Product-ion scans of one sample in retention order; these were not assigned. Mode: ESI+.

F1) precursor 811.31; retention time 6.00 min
159.76 34
215.89 41
257.29 33
409.15 47
410.18 40
419.26 37
425.14 999
425.21 57
426.14 181
427.14 133
428.14 75
430.13 37
500.80 34
676.67 34

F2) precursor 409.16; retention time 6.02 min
163.95 260
171.45 211
187.07 237
226.91 229
273.90 269
292.94 202
300.94 242
323.21 260
329.89 211
337.66 215
368.88 264
370.88 211
383.16 251
409.16 999

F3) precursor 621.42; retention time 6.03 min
299.65 174
300.89 184
409.15 358
410.15 240
411.17 170
437.15 207
438.81 174
476.19 170
477.79 288
510.79 184
559.78 207
583.04 155
621.27 151
621.41 999

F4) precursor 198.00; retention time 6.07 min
51.07 345
107.00 338
114.09 280
120.96 323
150.96 381
156.64 338
156.96 999
158.06 302
158.96 525
158.98 431
168.07 323
176.98 345
179.05 302
194.98 316

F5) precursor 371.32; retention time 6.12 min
105.07 201
109.42 187
120.05 170
121.57 153
137.98 166
171.08 212
187.06 173
268.26 999
269.26 156
322.87 160
339.39 201
340.39 215
346.88 194
354.88 284

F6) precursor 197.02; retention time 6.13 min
62.68 287
63.90 269
88.47 269
93.80 299
96.08 251
116.93 395
122.96 257
138.95 999
156.96 879
157.98 383
174.42 257
174.98 544
175.00 263
175.97 323

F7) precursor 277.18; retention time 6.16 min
69.11 444
106.63 452
119.44 427
158.93 435
178.90 435
180.92 427
185.93 435
198.93 999
200.96 504
208.92 760
216.94 931
230.94 529
234.95 444
254.96 444

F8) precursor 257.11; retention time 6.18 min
117.04 418
119.09 336
123.13 336
138.05 365
165.90 298
180.93 291
183.90 485
198.93 395
200.93 410
216.94 432
234.94 999
235.94 320
236.95 529
248.94 395

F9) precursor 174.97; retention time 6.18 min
105.07 489
119.95 414
124.97 584
138.94 425
138.95 797
138.97 425
139.95 457
148.95 468
154.98 372
156.96 383
157.98 266
159.09 659
174.98 999

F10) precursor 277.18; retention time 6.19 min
102.54 381
149.61 366
158.94 389
165.88 557
165.90 359
180.92 397
181.92 374
198.93 793
203.94 366
213.92 366
216.94 633
218.94 412
234.96 999
272.92 427

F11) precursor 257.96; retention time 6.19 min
88.95 373
128.27 343
174.82 383
176.89 404
182.95 484
198.91 444
206.93 474
216.93 434
218.92 484
225.92 474
234.94 999
236.95 414
252.95 726
254.95 424

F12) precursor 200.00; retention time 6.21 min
101.95 476
116.94 428
120.95 438
125.01 495
127.45 523
131.99 428
138.93 447
138.95 999
140.96 628
146.95 533
158.96 466
174.98 580
176.98 723
184.10 438

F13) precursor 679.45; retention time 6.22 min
213.11 113
225.09 119
291.18 116
293.14 154
300.20 135
365.22 132
409.15 126
409.21 122
450.81 116
496.83 116
512.82 135
513.75 122
559.09 126
679.46 999

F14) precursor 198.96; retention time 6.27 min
71.62 408
120.96 408
122.96 513
127.26 469
131.48 408
138.95 981
140.96 469
143.21 599
156.63 530
156.96 999
157.96 391
158.97 834
174.98 999
176.98 408

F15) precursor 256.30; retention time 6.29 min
58.13 285
91.16 308
156.93 314
161.92 314
167.90 308
185.90 308
193.02 297
199.93 422
200.93 337
210.93 325
216.93 320
222.93 337
255.96 303
256.30 999

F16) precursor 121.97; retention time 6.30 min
55.51 999
120.08 956

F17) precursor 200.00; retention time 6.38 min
60.74 588
106.99 533
120.95 621
122.95 488
134.98 444
138.95 644
152.95 621
156.97 522
156.98 533
158.97 999
174.98 566
176.97 799
178.98 466
180.94 433

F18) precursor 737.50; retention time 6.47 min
140.96 209
145.02 177
229.33 205
426.87 172
451.86 149
475.78 158
489.30 237
502.83 209
504.81 228
559.26 251
624.79 209
676.27 177
737.51 999
737.61 153

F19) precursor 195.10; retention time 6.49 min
48.61 275
94.04 343
98.51 250
107.05 262
120.57 300
120.94 300
121.03 999
129.63 250
130.06 250
138.95 768
149.06 375
156.96 431
174.97 312
174.98 443

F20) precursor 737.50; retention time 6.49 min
181.09 166
389.24 153
422.81 171
438.81 180
571.70 130
581.84 208
609.36 176
613.39 143
615.23 190
639.32 134
643.53 157
658.32 148
735.31 130
737.49 999

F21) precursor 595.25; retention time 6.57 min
52.70 295
106.65 345
149.02 345
165.09 309
226.95 381
235.14 302
361.17 704
380.43 302
392.82 352
417.79 316
460.84 316
510.19 273
558.76 266
595.25 999

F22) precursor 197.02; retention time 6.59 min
53.93 472
97.79 416
112.14 361
114.09 407
130.98 472
138.95 518
154.98 481
156.96 999
158.97 462
168.99 379
174.97 444
176.98 407
192.98 370
194.91 389

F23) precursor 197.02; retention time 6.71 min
47.00 519
56.14 294
108.25 529
116.94 284
117.98 313
120.94 166
138.95 715
156.88 362
156.96 470
174.97 999
192.98 480
195.11 333

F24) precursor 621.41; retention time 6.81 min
195.10 353
209.12 393
267.18 260
268.90 300
283.14 300
315.91 366
400.79 266
438.83 273
449.22 300
469.80 306
521.88 273
522.23 273
545.97 353
621.40 999

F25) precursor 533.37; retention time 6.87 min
130.22 214
258.90 346
285.00 339
308.87 232
309.12 333
344.89 239
355.21 220
391.84 402
437.81 245
442.02 232
447.28 251
457.26 251
463.26 264
533.37 999

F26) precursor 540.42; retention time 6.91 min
62.99 127
124.68 141
224.71 166
279.25 141
283.26 999
284.27 290
300.29 176
340.32 685
340.36 176
366.33 131
435.32 145
505.34 187
538.35 134
540.44 198

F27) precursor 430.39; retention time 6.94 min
149.13 244
158.97 244
223.10 154
245.06 324
267.76 159
276.16 244
292.87 186
300.90 207
311.29 999
312.30 186
312.32 191
317.18 330
345.28 170
350.85 207

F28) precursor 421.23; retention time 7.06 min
58.66 251
137.90 220
146.98 999
148.98 197
203.04 314
221.05 318
223.91 206
310.00 197
319.20 220
321.14 426
322.15 287
355.13 215
399.86 224
421.22 350

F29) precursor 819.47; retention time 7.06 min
114.55 108
146.98 323
193.33 105
203.04 105
221.05 262
320.08 126
321.14 482
361.61 131
390.94 126
402.87 108
421.23 999
422.24 449
423.24 161
819.49 117

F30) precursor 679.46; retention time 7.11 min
90.98 243
203.04 296
249.19 309
305.14 276
375.18 276
381.15 302
408.29 283
421.24 250
447.56 276
504.77 342
511.92 256
595.71 296
677.41 243
679.45 999

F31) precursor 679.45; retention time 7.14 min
81.94 427
163.07 466
215.06 514
250.18 407
278.18 456
325.15 466
335.22 427
519.09 378
632.45 398
644.79 417
676.41 514
677.33 456
677.41 524
679.46 999

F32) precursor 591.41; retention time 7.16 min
53.57 216
60.16 221
69.57 299
123.04 216
169.38 227
189.05 221
206.07 268
223.05 288
234.89 247
353.14 221
364.83 268
439.81 211
589.36 206
591.41 999

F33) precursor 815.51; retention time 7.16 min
180.11 265
226.95 174
316.75 225
322.06 154
393.86 162
397.96 201
457.25 245
463.24 154
518.72 245
544.78 174
651.43 213
729.39 154
776.47 178
815.51 999

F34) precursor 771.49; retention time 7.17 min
158.97 247
287.16 370
289.25 333
416.71 226
449.26 247
459.33 242
498.81 236
535.14 258
544.94 301
599.54 263
669.58 247
685.28 285
685.40 236
771.48 999

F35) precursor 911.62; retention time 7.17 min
226.96 315
235.14 473
387.95 368
391.00 285
396.81 300
421.24 368
563.25 338
580.99 293
591.21 285
616.56 338
684.70 308
714.17 330
770.21 421
911.63 999

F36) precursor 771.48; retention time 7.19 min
149.10 117
179.12 160
213.10 120
226.95 139
243.12 120
260.36 117
284.87 130
311.29 123
350.93 112
428.55 109
435.20 123
443.23 112
757.50 144
771.49 999

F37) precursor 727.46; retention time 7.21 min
127.06 91
171.07 95
197.13 91
233.07 110
252.88 95
273.14 95
292.30 102
359.69 108
565.43 97
588.62 102
637.56 95
638.61 91
700.41 95
727.46 999

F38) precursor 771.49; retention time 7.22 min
48.90 376
158.96 594
200.98 455
226.95 910
246.10 574
311.32 386
354.87 376
507.27 435
526.73 406
528.22 485
654.48 396
667.14 396
752.97 524
771.49 999

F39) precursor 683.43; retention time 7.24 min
140.08 102
156.07 118
158.97 102
183.11 92
199.09 99
243.12 97
258.14 120
291.18 111
331.20 106
375.95 156
462.73 113
463.26 120
681.62 97
683.44 999

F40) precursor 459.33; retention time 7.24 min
76.66 186
187.09 256
205.10 270
234.90 200
239.87 139
341.75 218
346.63 167
352.87 205
359.20 158
371.24 186
378.83 172
429.13 177
459.27 209
459.33 999

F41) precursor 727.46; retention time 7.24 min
97.29 302
102.54 267
385.10 302
459.37 232
472.31 239
477.83 239
497.79 260
500.42 274
507.28 338
551.27 295
576.78 331
592.40 253
727.46 999
727.69 274

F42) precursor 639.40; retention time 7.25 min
127.03 122
170.09 131
199.08 128
259.12 120
263.12 145
277.10 165
351.58 157
370.30 140
375.20 128
428.28 154
475.35 142
496.33 157
554.32 159
639.41 999

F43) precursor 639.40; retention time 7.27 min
87.37 94
141.05 102
155.07 102
156.09 117
159.04 105
185.08 129
230.13 107
249.34 98
370.88 119
553.30 133
567.36 113
637.70 102
639.34 100
639.41 999

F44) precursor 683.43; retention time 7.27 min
126.14 356
155.07 305
204.95 267
243.10 255
287.14 274
358.16 325
366.83 286
412.11 261
474.32 280
557.31 312
618.84 299
679.48 305
683.44 999
683.61 286

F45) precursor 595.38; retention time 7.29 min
155.06 192
171.06 180
200.10 89
230.12 87
243.13 225
303.13 87
313.12 105
330.91 97
345.00 103
453.11 105
509.27 125
510.28 111
578.73 91
595.38 999

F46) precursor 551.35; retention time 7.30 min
111.04 220
117.96 211
170.11 233
186.08 233
199.10 242
216.10 220
238.88 211
277.19 206
281.08 215
303.16 282
308.09 229
329.23 233
431.39 255
551.35 999

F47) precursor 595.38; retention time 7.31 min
112.05 106
125.33 106
127.04 114
155.07 161
168.80 126
171.07 106
188.07 110
200.11 124
215.02 110
259.11 106
509.27 196
510.27 133
595.38 999
595.45 116

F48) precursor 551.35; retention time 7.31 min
49.37 105
72.00 106
115.13 101
157.07 108
189.08 116
197.09 114
199.09 155
287.14 175
348.03 101
361.82 101
465.25 222
466.25 116
551.35 999
551.41 116

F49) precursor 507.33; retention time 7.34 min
51.63 124
142.06 96
156.07 110
194.76 94
200.11 108
222.91 106
233.10 92
243.12 98
295.75 96
326.92 96
333.21 126
381.17 177
507.33 999
507.39 140

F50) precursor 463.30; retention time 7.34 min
133.07 486
140.91 434
199.09 434
262.14 500
269.16 592
271.16 552
286.47 539
309.22 513
337.17 513
377.19 618
378.21 552
393.21 500
449.16 447
463.30 999

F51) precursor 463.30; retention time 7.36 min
65.23 75
91.92 71
111.04 66
127.03 117
156.07 97
157.07 69
186.09 122
215.09 89
224.99 60
274.89 65
337.15 92
377.19 127
377.23 65
463.30 999

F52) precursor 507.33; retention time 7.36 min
112.05 103
125.06 109
127.04 141
144.03 103
155.07 195
171.06 167
203.10 101
252.13 111
306.87 96
381.19 98
436.22 107
505.34 101
507.21 101
507.33 999

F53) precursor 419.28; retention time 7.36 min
155.07 100
155.09 114
158.82 104
159.55 93
194.89 81
222.90 110
242.38 95
295.81 85
347.17 91
357.26 95
359.11 91
359.28 95
413.51 85
419.28 999

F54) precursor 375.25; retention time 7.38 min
147.12 248
152.63 202
194.91 191
222.91 208
244.89 225
249.11 254
249.13 260
252.06 260
264.17 225
280.88 219
319.19 191
373.20 167
375.25 999
375.31 179

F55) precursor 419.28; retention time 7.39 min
100.80 103
155.07 123
162.14 97
171.07 80
207.06 83
247.84 77
290.05 82
293.14 87
333.17 73
359.68 75
376.21 80
385.94 98
419.27 999
419.33 170

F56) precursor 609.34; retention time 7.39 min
158.96 217
262.19 165
295.16 132
307.86 147
331.22 136
359.89 169
399.88 147
425.32 132
435.27 147
451.10 209
482.82 129
590.07 195
606.69 169
609.34 999

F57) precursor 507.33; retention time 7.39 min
113.06 306
127.04 265
238.88 326
240.91 265
263.12 279
274.89 279
334.81 258
361.27 272
372.17 292
382.19 306
393.30 285
398.87 333
505.33 333
507.32 999

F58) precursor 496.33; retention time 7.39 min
90.97 305
146.08 313
158.96 343
159.56 282
226.95 618
229.16 275
237.02 275
238.87 320
249.17 275
283.20 435
296.80 381
357.15 313
359.13 282
496.33 999

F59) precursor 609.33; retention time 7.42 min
179.10 192
216.79 233
225.94 196
234.08 210
268.86 196
305.18 228
372.87 169
463.17 182
506.90 196
543.28 246
578.89 196
602.22 192
606.44 201
609.34 999

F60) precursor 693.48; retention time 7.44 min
65.33 270
129.25 296
158.97 283
215.07 335
216.92 309
220.93 329
287.25 289
294.19 335
304.23 315
380.84 256
464.88 270
691.96 276
693.48 999
693.56 394

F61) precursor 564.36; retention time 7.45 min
69.86 253
74.50 282
90.99 288
152.41 241
158.96 229
165.08 253
226.95 999
261.11 235
301.13 247
304.86 270
321.21 288
387.29 235
544.82 253
545.38 229

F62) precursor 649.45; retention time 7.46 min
147.04 340
158.96 313
222.97 250
259.17 287
277.18 260
305.44 250
308.90 361
393.18 255
396.85 250
397.19 239
414.83 303
538.18 250
649.26 276
649.46 999

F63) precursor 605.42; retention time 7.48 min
68.63 90
121.06 92
121.10 118
139.07 98
150.06 88
185.12 98
204.89 94
293.14 100
304.28 88
325.16 100
567.17 114
591.39 116
603.41 94
605.42 999

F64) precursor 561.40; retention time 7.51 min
127.04 108
141.96 148
190.36 96
222.90 103
225.12 103
227.13 143
242.92 96
245.89 148
288.93 108
326.91 108
335.21 99
497.32 99
561.31 120
561.40 999

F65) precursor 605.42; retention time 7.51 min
133.00 181
191.10 225
210.05 191
214.10 191
268.19 186
287.41 181
303.00 250
363.10 240
411.26 191
422.31 250
477.24 220
543.38 191
565.42 206
605.43 999

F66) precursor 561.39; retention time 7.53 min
76.22 185
165.05 182
220.93 280
222.91 203
233.10 167
249.14 171
260.34 189
308.81 164
323.15 167
378.43 171
440.95 207
471.41 160
561.40 999
561.50 251

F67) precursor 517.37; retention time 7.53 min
158.97 205
222.94 255
235.15 205
245.23 220
291.12 210
294.23 220
361.27 345
403.32 190
405.27 215
457.41 195
515.30 255
515.40 215
517.37 999
517.43 260

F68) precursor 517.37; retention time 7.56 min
82.29 80
164.03 73
174.86 68
264.75 92
271.15 77
281.92 92
289.81 92
317.86 70
323.20 82
381.62 89
382.83 73
440.85 77
500.38 70
517.37 999

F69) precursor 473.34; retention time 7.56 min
98.93 99
116.06 103
122.89 72
133.96 38
189.05 76
207.09 97
222.89 51
268.79 61
387.16 85
417.26 46
429.81 93
457.39 70
473.35 999
473.40 80

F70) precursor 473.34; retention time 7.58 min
170.10 87
185.89 78
250.12 113
253.15 120
274.12 89
274.24 80
317.16 80
417.21 89
417.27 91
429.32 96
441.56 111
463.28 89
473.34 999
473.42 82

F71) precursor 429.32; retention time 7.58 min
127.35 70
140.96 98
158.96 249
220.95 61
222.93 110
226.94 72
234.14 104
263.13 96
311.29 182
371.22 70
415.27 96
424.43 104
429.21 90
429.32 999

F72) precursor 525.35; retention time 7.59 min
133.08 387
177.13 405
309.18 396
314.91 351
320.89 315
324.03 360
382.19 423
391.87 369
414.85 306
472.82 378
489.15 306
520.81 405
522.36 378
525.34 999

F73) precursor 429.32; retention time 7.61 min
86.88 105
146.60 94
156.94 94
172.07 110
184.00 110
218.90 94
231.77 100
282.88 108
289.09 97
304.08 135
341.21 110
363.84 121
429.21 118
429.31 999

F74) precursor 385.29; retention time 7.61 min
138.21 119
220.94 109
244.97 148
277.18 123
280.83 138
303.22 134
316.24 177
324.19 152
327.75 127
340.36 156
357.69 54
381.07 109
382.24 94
385.29 999

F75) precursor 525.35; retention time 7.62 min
219.94 106
227.09 77
253.25 104
258.12 70
312.25 97
344.86 75
350.20 86
388.28 109
466.83 79
487.22 79
522.29 104
522.34 100
523.43 77
525.35 999

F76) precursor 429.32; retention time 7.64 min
93.06 285
141.31 38
146.10 353
158.96 901
211.98 308
215.01 263
226.95 248
249.10 390
290.04 225
312.30 330
370.27 293
392.76 353
429.30 255
429.32 999

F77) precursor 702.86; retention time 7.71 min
84.91 260
158.96 609
180.96 245
223.09 224
226.95 999
254.88 250
255.15 270
366.93 281
379.21 219
440.22 208
462.81 297
699.46 265
700.02 250
701.05 250

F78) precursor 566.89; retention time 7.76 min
83.33 303
158.96 999
190.05 214
226.95 676
227.95 234
228.94 244
252.90 214
264.91 263
298.91 219
331.13 194
402.86 244
563.42 199
565.25 234
565.39 308

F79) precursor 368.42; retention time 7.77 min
204.92 170
225.04 107
325.03 247
368.42 999

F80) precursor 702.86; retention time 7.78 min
110.01 312
158.97 380
180.38 243
220.94 275
226.03 280
226.95 999
227.96 333
291.15 222
318.88 248
358.15 233
430.27 227
539.32 233
591.40 233
664.00 217

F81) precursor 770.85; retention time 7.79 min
132.77 349
158.96 511
169.24 519
193.10 403
226.95 999
294.94 589
311.15 364
316.02 372
359.24 349
361.92 418
362.92 418
430.91 496
473.14 325
498.90 372

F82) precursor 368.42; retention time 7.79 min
109.03 108
156.17 124
177.10 114
184.90 117
213.14 111
220.14 133
243.01 76
261.24 114
279.99 111
320.59 105
362.46 89
366.19 130
368.37 38
368.42 999

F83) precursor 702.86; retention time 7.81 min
90.97 303
158.96 825
161.10 297
174.93 284
193.10 322
211.06 284
226.95 999
247.21 271
335.23 329
343.20 380
362.92 425
386.84 361
433.27 271
665.42 290

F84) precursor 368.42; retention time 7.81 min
184.89 159
202.26 95
263.90 41
267.71 61
272.39 41
285.08 54
298.51 51
320.87 163
326.01 98
345.71 159
345.81 108
368.42 999

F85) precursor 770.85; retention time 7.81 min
120.60 374
158.96 632
166.62 326
226.95 999
233.15 374
295.97 320
311.13 333
329.25 320
430.91 367
460.36 306
470.30 367
501.42 367
566.77 313
702.91 394

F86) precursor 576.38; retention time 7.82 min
77.44 670
153.55 569
153.63 670
222.91 519
235.11 607
330.88 961
372.17 695
379.24 620
380.27 544
389.02 544
440.14 569
501.41 594
576.39 999
576.42 670

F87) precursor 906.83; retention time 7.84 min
89.22 292
158.97 292
158.99 292
226.95 999
269.19 292
362.93 940
367.22 299
389.24 328
430.91 262
446.88 401
463.31 372
502.13 270
770.84 292
875.65 328

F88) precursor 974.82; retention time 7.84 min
70.75 146
136.00 136
158.97 193
207.07 139
217.41 163
226.92 163
226.95 999
294.93 143
367.81 133
417.98 143
430.91 209
512.85 136
588.80 143
687.38 149

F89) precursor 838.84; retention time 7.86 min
79.80 211
158.96 314
172.43 245
226.95 999
362.93 241
430.91 319
444.29 194
470.22 190
502.44 190
566.85 194
594.78 280
638.75 207
684.89 280
831.80 198

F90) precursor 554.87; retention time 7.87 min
115.43 521
125.10 404
158.97 638
162.94 425
165.05 478
227.94 574
263.13 564
330.90 425
357.15 489
442.73 553
489.35 521
552.35 500
554.86 999
554.94 532

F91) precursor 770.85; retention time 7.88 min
104.45 112
117.11 166
143.24 112
149.92 119
158.96 588
218.12 112
226.95 999
227.99 117
294.93 112
303.16 156
364.92 135
446.82 114
600.92 124
745.56 121

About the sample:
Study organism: Actinomyces
MS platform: maXis
Study: ICBG Stuffs Upload
